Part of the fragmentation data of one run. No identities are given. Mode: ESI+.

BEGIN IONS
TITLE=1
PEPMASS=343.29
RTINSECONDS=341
45.70 10
56.66 9
95.91 9
97.10 10
119.23 9
166.96 11
182.13 8
183.18 9
183.20 9
194.92 12
232.94 9
240.23 100
242.23 9
269.92 10
END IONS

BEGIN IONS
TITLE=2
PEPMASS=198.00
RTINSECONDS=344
53.24 29
55.84 32
119.04 28
120.95 57
121.95 29
138.96 100
141.95 29
156.96 52
156.97 72
157.96 32
158.97 52
172.97 31
174.97 64
176.98 34
END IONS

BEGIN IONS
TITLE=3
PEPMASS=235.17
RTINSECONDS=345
111.98 47
112.93 46
138.96 37
143.45 41
156.98 64
176.91 31
184.99 40
190.04 31
198.93 57
210.64 70
212.92 41
216.94 100
222.95 60
234.94 93
END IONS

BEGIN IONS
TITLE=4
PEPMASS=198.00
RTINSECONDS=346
79.78 29
86.97 27
120.91 34
120.95 33
122.95 28
138.64 28
138.95 27
140.97 40
150.95 28
156.96 100
174.98 87
175.97 32
176.98 27
184.93 33
END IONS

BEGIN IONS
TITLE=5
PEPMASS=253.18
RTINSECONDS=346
83.54 32
90.39 25
121.03 26
135.91 29
146.02 28
152.96 28
195.42 25
198.93 39
200.15 27
205.23 23
234.95 100
236.94 25
239.94 27
252.95 38
END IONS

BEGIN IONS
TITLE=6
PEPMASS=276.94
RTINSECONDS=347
115.00 46
122.96 38
167.92 38
170.96 49
194.91 39
198.93 67
199.92 41
212.93 41
216.94 48
234.95 100
234.98 41
257.90 41
269.92 46
277.11 41
END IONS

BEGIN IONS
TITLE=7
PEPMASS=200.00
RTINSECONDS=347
111.55 35
120.95 50
122.95 77
131.90 31
138.96 35
140.96 90
153.03 31
156.96 52
158.97 74
168.92 31
168.97 32
174.97 100
175.97 47
176.98 63
END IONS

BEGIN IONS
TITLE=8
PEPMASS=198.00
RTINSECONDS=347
46.43 43
48.87 44
49.39 48
68.92 48
116.40 39
120.95 64
122.95 42
131.97 45
138.95 100
156.97 65
170.96 57
176.99 49
191.16 50
197.94 48
END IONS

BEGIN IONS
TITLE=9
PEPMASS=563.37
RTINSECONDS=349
158.37 23
247.10 22
278.89 32
310.93 21
318.91 25
349.03 19
361.33 24
367.39 40
391.81 29
392.99 20
460.29 20
481.79 27
509.75 20
563.38 100
END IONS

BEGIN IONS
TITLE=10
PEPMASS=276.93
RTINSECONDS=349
118.07 32
146.59 27
182.94 36
195.92 43
198.93 37
208.93 36
210.15 31
214.92 29
214.95 35
216.94 37
218.94 35
234.95 100
248.95 39
252.97 36
END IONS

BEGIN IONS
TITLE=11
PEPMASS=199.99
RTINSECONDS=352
97.97 43
106.07 38
118.60 54
120.95 36
122.95 51
122.95 50
124.09 39
128.98 41
138.95 77
156.96 87
156.98 79
158.97 100
174.98 43
176.98 65
END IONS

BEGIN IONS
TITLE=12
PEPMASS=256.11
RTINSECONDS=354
78.17 100
97.05 87
128.99 84
134.94 93
173.05 87
179.90 80
194.91 76
195.14 84
198.93 89
217.89 94
218.94 87
227.04 96
235.93 82
236.94 96
END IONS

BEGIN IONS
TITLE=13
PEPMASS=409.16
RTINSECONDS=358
150.02 26
206.91 26
221.85 25
235.13 23
248.98 26
274.85 27
291.14 20
315.86 25
323.24 27
352.88 23
354.91 27
370.88 19
407.24 20
409.16 100
END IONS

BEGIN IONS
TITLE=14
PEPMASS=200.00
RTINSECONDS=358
98.93 31
104.06 40
116.94 31
120.95 34
122.95 46
138.93 30
138.95 40
140.96 70
156.97 100
158.97 57
168.94 32
169.92 57
174.97 93
176.98 32
END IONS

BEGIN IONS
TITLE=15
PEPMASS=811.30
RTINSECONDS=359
178.97 3
221.85 3
287.18 3
307.74 3
309.81 4
378.90 3
425.14 100
426.14 26
426.19 3
427.14 17
428.14 7
475.48 4
558.96 3
565.42 3
END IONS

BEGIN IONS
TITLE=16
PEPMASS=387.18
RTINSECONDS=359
57.53 8
58.09 8
93.07 9
103.05 18
105.07 100
111.05 12
119.05 11
119.08 7
121.07 23
122.07 6
145.11 7
304.89 6
310.12 7
387.24 6
END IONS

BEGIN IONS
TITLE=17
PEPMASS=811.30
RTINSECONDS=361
83.69 3
232.88 4
286.82 3
298.10 3
352.82 2
376.33 3
418.33 3
425.14 100
425.77 3
426.14 25
427.14 11
428.13 4
588.27 3
808.49 3
END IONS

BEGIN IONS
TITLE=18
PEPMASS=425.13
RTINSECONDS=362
156.96 54
164.04 57
218.89 77
229.08 66
240.91 43
249.03 43
280.85 57
287.10 66
298.04 52
319.85 42
335.07 64
348.85 51
400.89 43
425.13 100
END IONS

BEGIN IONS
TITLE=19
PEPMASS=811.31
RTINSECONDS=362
109.29 15
193.01 12
245.15 15
409.16 13
410.16 13
425.14 100
425.19 13
426.14 47
426.22 13
427.13 21
534.83 14
597.81 11
619.72 11
811.46 11
END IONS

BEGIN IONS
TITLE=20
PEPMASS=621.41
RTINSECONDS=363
165.72 35
362.96 26
405.22 23
409.16 71
409.19 27
411.18 29
416.83 24
458.80 25
471.79 30
503.88 23
520.97 23
545.43 28
621.29 27
621.42 100
END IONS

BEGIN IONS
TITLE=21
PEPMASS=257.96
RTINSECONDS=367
63.48 37
119.01 39
144.31 44
162.92 48
167.05 44
180.92 54
198.92 55
208.91 38
216.93 63
218.93 80
219.06 52
234.94 100
236.94 38
238.95 42
END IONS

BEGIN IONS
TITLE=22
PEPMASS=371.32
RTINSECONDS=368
113.94 18
119.05 38
123.12 18
151.33 21
154.83 18
238.87 18
266.95 19
267.57 25
268.26 100
272.95 25
282.91 18
300.42 21
302.88 20
354.88 22
END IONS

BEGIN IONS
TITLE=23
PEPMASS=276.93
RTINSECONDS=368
99.90 56
118.75 46
134.95 41
136.07 51
158.94 42
165.90 41
174.99 53
177.91 40
178.97 40
180.93 42
185.96 61
216.95 53
232.94 46
234.95 100
END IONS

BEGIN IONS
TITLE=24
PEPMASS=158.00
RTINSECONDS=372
81.60 61
88.96 60
89.46 66
105.08 41
106.99 52
115.96 56
116.93 46
117.98 28
133.98 100
134.48 52
135.97 62
152.95 51
END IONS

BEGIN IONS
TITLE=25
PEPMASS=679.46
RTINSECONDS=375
107.97 57
135.05 51
184.07 46
238.70 47
317.17 66
426.14 44
447.32 46
458.78 47
494.31 46
545.27 67
563.09 40
563.67 45
679.46 100
679.51 53
END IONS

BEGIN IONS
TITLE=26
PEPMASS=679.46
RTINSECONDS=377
232.58 18
255.12 15
349.14 19
434.79 18
436.81 23
487.71 21
492.80 16
494.81 18
528.74 20
558.70 17
587.77 21
609.77 16
611.22 19
679.45 100
END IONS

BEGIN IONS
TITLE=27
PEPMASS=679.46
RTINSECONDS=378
135.00 31
242.92 29
325.18 26
379.26 34
435.28 32
460.82 27
484.75 36
543.75 25
550.75 32
576.91 25
591.39 25
601.11 25
679.45 100
679.56 30
END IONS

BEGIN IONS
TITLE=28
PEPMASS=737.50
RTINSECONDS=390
133.66 26
226.95 28
483.24 30
488.86 31
538.28 37
546.36 28
572.79 38
583.76 46
586.25 29
612.73 32
622.78 33
737.40 27
737.51 100
737.65 36
END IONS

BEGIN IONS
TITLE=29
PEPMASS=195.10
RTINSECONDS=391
88.16 29
95.05 32
103.49 25
107.05 28
120.95 47
121.03 100
122.03 43
138.95 36
152.96 25
155.89 28
156.96 38
162.48 30
166.96 26
174.97 25
END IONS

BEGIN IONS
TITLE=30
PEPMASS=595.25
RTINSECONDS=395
83.49 37
156.02 47
235.14 32
275.08 35
321.17 44
342.23 38
361.20 31
394.88 42
500.80 33
502.25 47
509.17 32
564.34 44
590.35 42
595.25 100
END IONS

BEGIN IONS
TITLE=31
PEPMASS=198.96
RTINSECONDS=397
50.13 37
57.93 53
65.33 40
74.52 40
127.06 53
136.94 39
138.95 100
140.95 39
141.92 37
156.96 90
158.15 43
158.97 52
174.97 72
192.98 40
END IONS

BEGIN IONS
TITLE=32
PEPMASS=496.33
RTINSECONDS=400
52.86 17
98.98 20
104.11 45
108.98 22
121.03 23
125.00 52
184.07 100
185.07 20
279.08 19
300.89 21
335.08 19
419.26 21
420.18 26
465.26 26
END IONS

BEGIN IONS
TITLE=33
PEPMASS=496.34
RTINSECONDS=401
80.76 30
81.87 31
104.11 24
125.00 25
184.07 100
184.41 24
233.91 31
313.27 22
314.28 25
381.83 27
393.81 22
398.91 30
429.22 27
453.38 23
END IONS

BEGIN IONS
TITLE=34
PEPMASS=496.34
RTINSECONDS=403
104.11 36
108.94 47
184.08 100
193.08 38
212.92 38
250.95 27
252.16 41
264.93 33
312.16 30
368.85 39
372.84 40
385.02 36
434.29 33
450.30 31
END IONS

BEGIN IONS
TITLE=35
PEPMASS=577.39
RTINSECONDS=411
120.09 22
169.08 29
171.01 23
171.39 33
305.17 25
378.82 24
380.86 29
382.84 23
393.22 22
418.84 24
436.97 20
446.82 26
574.38 27
577.38 100
END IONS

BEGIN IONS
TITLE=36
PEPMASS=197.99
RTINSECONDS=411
63.52 44
77.93 42
80.92 29
85.95 50
91.49 29
136.31 43
138.95 80
140.96 44
156.96 34
157.97 38
164.30 40
174.97 100
175.97 36
176.98 39
END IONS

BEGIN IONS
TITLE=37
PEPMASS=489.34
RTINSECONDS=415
128.91 29
151.52 33
191.06 35
220.94 48
222.91 33
291.11 31
292.16 33
305.02 52
342.85 30
362.04 41
372.16 30
376.81 38
404.84 33
489.35 100
END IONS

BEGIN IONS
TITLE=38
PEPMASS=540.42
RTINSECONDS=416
59.64 23
83.94 25
122.10 22
133.02 22
256.95 26
279.09 26
283.26 76
285.28 23
319.18 22
330.50 22
340.32 100
341.33 37
341.38 24
366.37 25
END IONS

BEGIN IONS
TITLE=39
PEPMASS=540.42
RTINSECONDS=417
123.12 34
126.96 45
132.99 32
135.03 33
242.92 32
283.27 30
339.98 44
340.32 100
373.89 28
405.16 31
453.92 30
505.84 29
527.64 38
540.36 30
END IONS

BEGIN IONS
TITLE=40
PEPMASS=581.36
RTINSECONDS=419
121.72 41
151.04 48
171.09 38
174.94 35
221.93 52
240.92 36
244.13 42
271.96 45
327.33 38
378.18 40
400.85 40
406.80 35
438.82 39
581.37 100
END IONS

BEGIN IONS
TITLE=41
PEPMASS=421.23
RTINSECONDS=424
99.13 40
127.04 34
128.96 34
146.98 69
162.02 32
204.05 32
221.06 33
241.93 34
321.15 100
322.16 38
329.24 35
339.82 33
421.23 76
421.33 51
END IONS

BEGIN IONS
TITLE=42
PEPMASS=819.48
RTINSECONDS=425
128.92 10
137.62 7
146.98 20
221.05 11
298.92 8
321.14 22
322.14 8
378.46 7
421.23 100
421.31 9
422.24 47
423.24 14
590.26 8
688.33 10
END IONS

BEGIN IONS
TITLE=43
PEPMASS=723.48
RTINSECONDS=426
158.96 36
185.08 40
197.13 46
248.16 35
323.31 33
339.02 34
367.40 47
381.14 37
384.24 48
579.66 38
626.75 48
709.77 34
721.47 53
723.48 100
END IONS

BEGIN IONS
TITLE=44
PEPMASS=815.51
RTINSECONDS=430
84.34 23
123.05 21
165.08 21
184.88 21
375.21 20
405.47 22
520.32 24
530.81 24
540.27 21
550.67 18
618.73 18
684.01 19
812.54 20
815.51 100
END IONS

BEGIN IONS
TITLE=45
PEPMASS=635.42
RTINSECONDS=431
158.97 57
204.38 48
224.92 44
224.95 41
226.95 87
231.10 43
266.17 37
278.87 45
322.87 36
390.82 52
476.82 34
491.77 38
540.76 40
635.44 100
END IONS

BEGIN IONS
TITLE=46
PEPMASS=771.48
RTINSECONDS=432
137.11 15
158.97 19
159.99 18
226.95 18
303.14 15
321.88 23
375.20 16
400.21 18
446.80 20
465.00 18
479.27 14
693.49 14
707.39 14
771.48 100
END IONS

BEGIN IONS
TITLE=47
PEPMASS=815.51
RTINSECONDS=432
152.27 26
171.07 27
263.84 30
291.95 27
292.90 27
302.89 34
329.59 30
402.85 28
431.26 31
461.26 30
471.27 28
480.23 34
659.78 39
815.52 100
END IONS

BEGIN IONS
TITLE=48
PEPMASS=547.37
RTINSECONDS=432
135.04 15
172.10 22
174.48 21
303.86 22
342.87 15
360.28 16
372.62 14
397.80 16
482.25 14
483.32 14
504.76 16
512.33 15
516.27 15
547.37 100
END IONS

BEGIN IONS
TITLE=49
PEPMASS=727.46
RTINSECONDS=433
91.98 10
200.11 13
243.12 15
304.14 10
435.23 11
463.25 14
490.33 11
576.78 11
641.35 22
667.78 11
669.11 12
706.47 12
725.44 11
727.46 100
END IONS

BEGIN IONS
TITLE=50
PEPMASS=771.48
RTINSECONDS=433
142.94 23
158.97 40
186.08 23
226.95 61
227.97 20
243.12 21
246.11 21
271.15 29
439.12 23
443.35 24
446.32 27
626.39 24
633.28 24
771.48 100
END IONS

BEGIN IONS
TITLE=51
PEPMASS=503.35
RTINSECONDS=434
108.86 25
180.98 28
195.03 23
198.09 23
220.14 23
221.11 25
244.10 30
270.17 27
300.89 25
304.86 28
322.86 31
373.19 25
503.36 100
503.42 26
END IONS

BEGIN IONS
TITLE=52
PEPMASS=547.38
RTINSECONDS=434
140.96 46
146.98 31
170.09 47
305.18 27
333.28 34
343.14 32
348.81 43
361.16 29
361.92 29
470.79 32
487.27 41
545.35 31
547.33 42
547.38 100
END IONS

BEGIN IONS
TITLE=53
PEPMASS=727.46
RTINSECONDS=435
59.08 10
158.97 10
241.11 9
247.21 12
324.51 10
331.16 9
375.18 11
415.23 10
627.58 9
641.36 27
711.40 10
724.49 11
727.20 10
727.46 100
END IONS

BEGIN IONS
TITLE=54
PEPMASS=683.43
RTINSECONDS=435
168.08 11
217.11 14
227.12 12
246.17 11
258.15 12
275.83 11
276.94 11
347.16 12
387.28 11
397.90 12
417.36 13
586.36 12
680.49 11
683.43 100
END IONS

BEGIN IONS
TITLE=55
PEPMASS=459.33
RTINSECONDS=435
96.16 15
153.01 19
282.13 16
284.42 16
301.75 14
310.83 15
317.23 25
335.03 17
348.70 12
356.83 17
359.25 18
409.21 23
427.25 25
459.32 100
END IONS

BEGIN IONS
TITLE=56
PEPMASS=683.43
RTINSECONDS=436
97.06 14
113.06 17
271.16 13
310.16 13
521.80 15
537.52 13
549.31 14
555.76 13
598.32 17
617.61 13
680.46 19
681.43 13
681.92 14
683.43 100
END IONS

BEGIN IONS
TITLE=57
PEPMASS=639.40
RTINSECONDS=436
126.06 10
158.96 10
184.07 10
185.09 11
199.09 9
200.09 9
217.06 11
272.15 11
279.11 11
311.31 10
337.81 9
636.42 10
637.40 10
639.40 100
END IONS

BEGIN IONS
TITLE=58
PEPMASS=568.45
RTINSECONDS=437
109.91 33
119.48 40
125.10 29
158.96 35
226.95 45
277.18 37
311.30 40
312.29 27
368.35 82
369.36 100
419.29 31
551.71 28
568.45 44
568.81 28
END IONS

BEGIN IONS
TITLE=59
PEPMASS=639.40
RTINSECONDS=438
171.07 11
186.08 8
193.11 7
199.09 7
214.13 8
216.09 8
236.27 9
273.29 7
380.09 8
391.18 7
414.84 10
597.55 8
639.41 100
639.48 10
END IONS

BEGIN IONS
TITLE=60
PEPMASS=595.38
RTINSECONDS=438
186.09 9
194.94 8
218.10 11
262.11 9
265.97 9
311.20 9
456.12 9
469.26 9
509.28 18
510.28 11
524.92 9
553.63 9
593.39 9
595.38 100
END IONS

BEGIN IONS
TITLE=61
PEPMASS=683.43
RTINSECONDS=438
137.06 46
200.12 38
243.11 37
265.85 40
295.14 35
343.25 38
363.18 36
380.19 37
456.74 47
480.14 49
588.90 60
617.38 42
680.44 61
683.43 100
END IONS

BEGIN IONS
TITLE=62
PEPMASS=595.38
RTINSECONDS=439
79.77 7
110.03 7
171.06 9
182.89 7
183.12 7
199.09 9
218.07 8
243.12 13
292.13 7
296.22 8
347.17 9
430.76 7
479.26 7
595.38 100
END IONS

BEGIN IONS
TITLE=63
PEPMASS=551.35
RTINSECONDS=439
63.83 10
127.04 13
198.33 11
216.10 11
237.55 10
304.84 9
345.10 14
378.97 10
425.22 10
442.22 9
491.40 15
506.07 10
532.48 9
551.35 100
END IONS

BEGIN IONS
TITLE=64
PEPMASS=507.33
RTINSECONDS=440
142.06 15
171.06 22
189.05 16
237.86 16
295.12 16
298.35 19
319.16 17
331.23 18
333.16 14
422.30 18
435.24 16
470.81 16
507.25 15
507.33 100
END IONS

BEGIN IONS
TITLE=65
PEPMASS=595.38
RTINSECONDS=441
102.94 18
151.68 22
161.09 18
273.14 20
291.68 30
302.09 29
359.25 21
398.87 18
412.87 19
429.66 19
523.29 22
529.34 20
592.82 23
595.38 100
END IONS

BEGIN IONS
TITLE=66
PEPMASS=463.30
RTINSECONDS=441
59.74 24
100.02 19
171.03 23
186.09 22
199.09 22
211.09 20
243.13 29
334.91 22
377.19 20
393.23 29
416.27 27
463.09 20
463.30 100
463.37 36
END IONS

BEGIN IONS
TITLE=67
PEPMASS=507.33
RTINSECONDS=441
70.03 14
141.05 10
155.07 12
157.05 9
206.13 10
233.81 10
235.13 11
243.12 13
314.84 14
320.90 10
365.14 11
443.34 10
452.24 10
507.33 100
END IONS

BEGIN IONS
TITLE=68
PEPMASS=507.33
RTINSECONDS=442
127.04 7
128.04 10
155.07 12
171.06 7
206.13 7
240.93 9
259.11 10
279.09 7
295.59 8
395.18 8
421.22 26
505.34 10
507.33 100
507.42 14
END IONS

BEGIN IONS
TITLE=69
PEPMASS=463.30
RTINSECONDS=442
109.10 8
111.05 13
112.05 9
127.04 12
171.06 10
199.10 11
311.47 9
319.05 10
319.22 10
375.23 9
424.72 11
463.16 9
463.30 100
463.39 9
END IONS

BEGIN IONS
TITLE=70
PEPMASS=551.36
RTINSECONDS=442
112.05 17
115.96 15
145.06 21
148.05 15
155.07 21
164.09 18
275.10 15
305.23 21
349.21 15
353.59 14
360.88 15
412.82 15
499.86 14
551.35 100
END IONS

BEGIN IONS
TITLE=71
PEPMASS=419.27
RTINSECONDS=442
114.93 11
147.00 9
149.03 12
152.02 9
158.93 9
160.09 9
225.15 11
236.14 11
240.86 10
285.06 9
293.14 9
336.82 11
419.28 100
419.33 18
END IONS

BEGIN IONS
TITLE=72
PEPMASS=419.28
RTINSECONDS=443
112.05 8
142.06 12
153.08 8
172.07 8
175.21 8
216.26 11
280.84 8
293.13 8
333.17 8
334.18 9
359.13 7
403.28 8
419.06 8
419.28 100
END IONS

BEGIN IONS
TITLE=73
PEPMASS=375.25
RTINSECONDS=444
156.07 21
218.95 16
224.28 2
235.23 3
238.19 5
249.11 43
250.11 17
255.23 8
263.19 18
304.20 17
315.20 9
373.28 15
375.25 100
375.29 13
END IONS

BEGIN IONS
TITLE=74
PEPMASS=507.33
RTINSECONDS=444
120.80 13
128.96 14
142.06 12
156.07 19
171.07 14
243.13 13
371.15 14
407.38 13
421.24 12
435.26 12
441.25 13
455.12 14
500.36 15
507.33 100
END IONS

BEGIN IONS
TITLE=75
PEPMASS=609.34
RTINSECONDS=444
121.57 14
192.95 15
251.13 17
319.15 20
357.91 15
376.91 14
380.90 17
384.80 22
410.16 17
435.30 19
551.45 14
556.27 15
557.78 14
609.34 100
END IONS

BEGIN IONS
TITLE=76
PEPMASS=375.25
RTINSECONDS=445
107.94 13
152.05 13
222.90 9
229.80 16
249.10 11
263.14 11
269.15 11
327.77 9
359.26 13
375.25 100
375.31 9
END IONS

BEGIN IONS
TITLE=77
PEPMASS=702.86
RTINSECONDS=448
122.07 44
158.97 77
180.07 39
226.95 100
227.95 41
301.12 36
363.20 42
397.18 37
518.79 40
586.61 43
641.60 40
670.44 40
700.48 36
700.99 41
END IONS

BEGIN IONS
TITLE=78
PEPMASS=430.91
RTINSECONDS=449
69.51 25
90.97 18
158.96 100
235.12 19
244.95 24
296.21 19
311.30 33
312.29 21
322.86 27
374.35 18
403.20 22
428.23 18
429.31 26
431.27 24
END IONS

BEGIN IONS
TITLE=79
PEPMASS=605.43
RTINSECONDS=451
107.36 37
256.84 29
294.08 35
320.88 35
354.88 26
359.21 45
378.16 27
433.36 26
519.40 29
547.04 36
570.28 34
570.49 32
605.33 45
605.42 100
END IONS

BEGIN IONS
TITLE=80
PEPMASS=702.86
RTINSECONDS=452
75.88 27
158.97 43
197.11 33
226.95 100
313.87 33
333.18 33
378.21 32
479.25 34
536.04 29
610.72 29
632.44 34
635.35 34
653.74 27
699.94 31
END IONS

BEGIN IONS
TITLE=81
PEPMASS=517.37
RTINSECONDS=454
133.48 25
133.54 24
153.01 21
214.52 20
234.18 24
266.87 22
285.90 24
402.86 24
409.34 22
438.86 20
450.09 20
510.78 24
517.19 26
517.37 100
END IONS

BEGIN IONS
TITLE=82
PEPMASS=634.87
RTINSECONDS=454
82.66 28
115.08 29
158.97 59
159.97 31
226.95 100
263.11 30
275.13 29
346.81 36
362.86 31
391.28 35
406.32 30
507.86 36
631.41 31
633.23 31
END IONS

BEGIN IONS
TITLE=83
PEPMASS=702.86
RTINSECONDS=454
54.36 24
84.18 27
131.10 28
158.96 37
226.95 100
283.19 33
294.94 28
309.22 28
371.17 32
487.79 25
636.42 40
653.60 26
700.58 26
700.61 25
END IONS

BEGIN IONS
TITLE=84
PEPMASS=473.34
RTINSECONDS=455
104.50 9
141.96 8
266.04 10
266.25 10
279.20 10
300.14 8
311.29 10
317.22 13
361.34 11
409.23 8
413.35 10
435.30 10
473.00 12
473.34 100
END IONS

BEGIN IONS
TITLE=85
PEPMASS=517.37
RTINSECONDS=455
120.26 19
127.13 19
191.07 27
233.12 16
254.16 18
277.18 22
315.39 23
317.22 19
335.19 16
421.88 23
422.83 20
494.86 14
515.30 14
517.37 100
END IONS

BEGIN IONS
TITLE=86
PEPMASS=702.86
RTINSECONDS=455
101.48 32
158.96 48
223.09 35
226.95 100
227.95 28
235.14 39
361.21 32
384.82 35
419.29 30
464.78 29
482.29 41
549.44 34
643.52 30
700.49 34
END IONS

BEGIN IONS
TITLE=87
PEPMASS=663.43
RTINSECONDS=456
115.08 58
203.78 70
253.88 66
263.13 64
277.19 56
279.14 58
281.06 58
285.02 74
307.12 58
380.74 78
608.39 74
613.44 66
623.93 58
663.46 100
END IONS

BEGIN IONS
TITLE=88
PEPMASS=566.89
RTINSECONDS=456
158.97 46
174.57 34
223.91 30
226.95 100
226.97 23
227.95 25
252.92 26
395.22 25
447.30 24
479.02 24
507.33 21
563.36 25
564.39 25
565.36 27
END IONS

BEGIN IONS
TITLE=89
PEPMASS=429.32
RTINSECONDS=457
125.10 20
158.96 20
159.97 20
173.08 20
203.87 21
268.26 18
319.18 21
333.15 20
344.06 21
358.79 18
426.23 26
426.26 21
429.22 20
429.32 100
END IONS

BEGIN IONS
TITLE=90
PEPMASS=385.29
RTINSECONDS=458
121.10 11
132.51 11
180.00 14
241.53 15
255.11 19
285.22 19
308.70 26
344.20 17
351.10 20
364.06 18
365.25 15
383.26 13
385.29 100
385.42 15
END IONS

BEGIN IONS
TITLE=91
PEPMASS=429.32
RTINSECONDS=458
119.20 11
158.97 10
220.13 14
227.98 17
246.89 14
338.80 13
385.30 14
426.05 8
429.31 100
429.38 13
END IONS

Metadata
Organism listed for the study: Actinomyces
Mass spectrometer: maXis
Data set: ICBG Stuffs Upload
Accession: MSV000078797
